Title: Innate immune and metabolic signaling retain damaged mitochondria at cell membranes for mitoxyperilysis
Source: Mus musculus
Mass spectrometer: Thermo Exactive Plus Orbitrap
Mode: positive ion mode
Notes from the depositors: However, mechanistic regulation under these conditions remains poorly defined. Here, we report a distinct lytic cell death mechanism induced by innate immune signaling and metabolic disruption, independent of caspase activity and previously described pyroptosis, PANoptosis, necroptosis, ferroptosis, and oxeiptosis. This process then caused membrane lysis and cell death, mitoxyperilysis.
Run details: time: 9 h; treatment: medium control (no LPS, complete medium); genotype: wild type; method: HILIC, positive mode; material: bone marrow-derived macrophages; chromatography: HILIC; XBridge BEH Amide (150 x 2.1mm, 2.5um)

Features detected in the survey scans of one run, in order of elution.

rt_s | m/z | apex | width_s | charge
940 | 873.9914 | 6.9e5 | 7 | -
940 | 473.9531 | 6.9e5 | 11 | -
940 | 785.5073 | 6.5e5 | 13 | -
940 | 719.9610 | 6.3e5 | 9 | -
940 | 740.0426 | 6.2e5 | 18 | -
940 | 211.0121 | 5.8e5 | 9 | -
940 | 565.9839 | 5.8e5 | 11 | -
940 | 822.4892 | 5.1e5 | 9 | -
940 | 213.1458 | 5.0e5 | 68 | -
940 | 883.9657 | 3.9e5 | 9 | -
940 | 863.4903 | 3.5e5 | 9 | -
940 | 639.9549 | 3.3e5 | 7 | -
940 | 320.0031 | 3.0e5 | 13 | -
940 | 402.0063 | 2.1e5 | 16 | -
942 | 365.1923 | 2.1e6 | 182 | -
942 | 554.0559 | 5.9e5 | 18 | -
942 | 658.0408 | 5.2e5 | 18 | -
942 | 781.4880 | 4.7e5 | 16 | -
942 | 307.2235 | 3.9e5 | 79 | -
942 | 800.0636 | 2.8e5 | 18 | -
942 | 699.4846 | 2.5e5 | 11 | -
942 | 742.0234 | 2.5e5 | 9 | -
944 | 104.1069 | 1.5e6 | 22 | -
944 | 791.5301 | 4.6e5 | 11 | -
944 | 832.5309 | 3.3e5 | 25 | 2
944 | 170.1286 | 1.8e5 | 13 | -
947 | 390.1101 | 2.4e6 | 9 | -
947 | 472.1134 | 2.2e6 | 9 | -
947 | 554.1159 | 1.1e6 | 7 | -
947 | 322.1016 | 9.8e5 | 9 | -
947 | 584.9821 | 7.2e5 | 29 | -
947 | 898.0587 | 7.0e5 | 9 | -
947 | 829.5368 | 5.4e5 | 9 | -
947 | 846.0241 | 5.3e5 | 34 | -
947 | 625.9856 | 4.9e5 | 25 | 1
947 | 762.5176 | 3.5e5 | 34 | -
947 | 836.5095 | 2.6e5 | 9 | -
947 | 166.0837 | 2.4e5 | 7 | -
947 | 84.1235 | 2.2e5 | 20 | -
949 | 652.0510 | 2.0e6 | 11 | 1
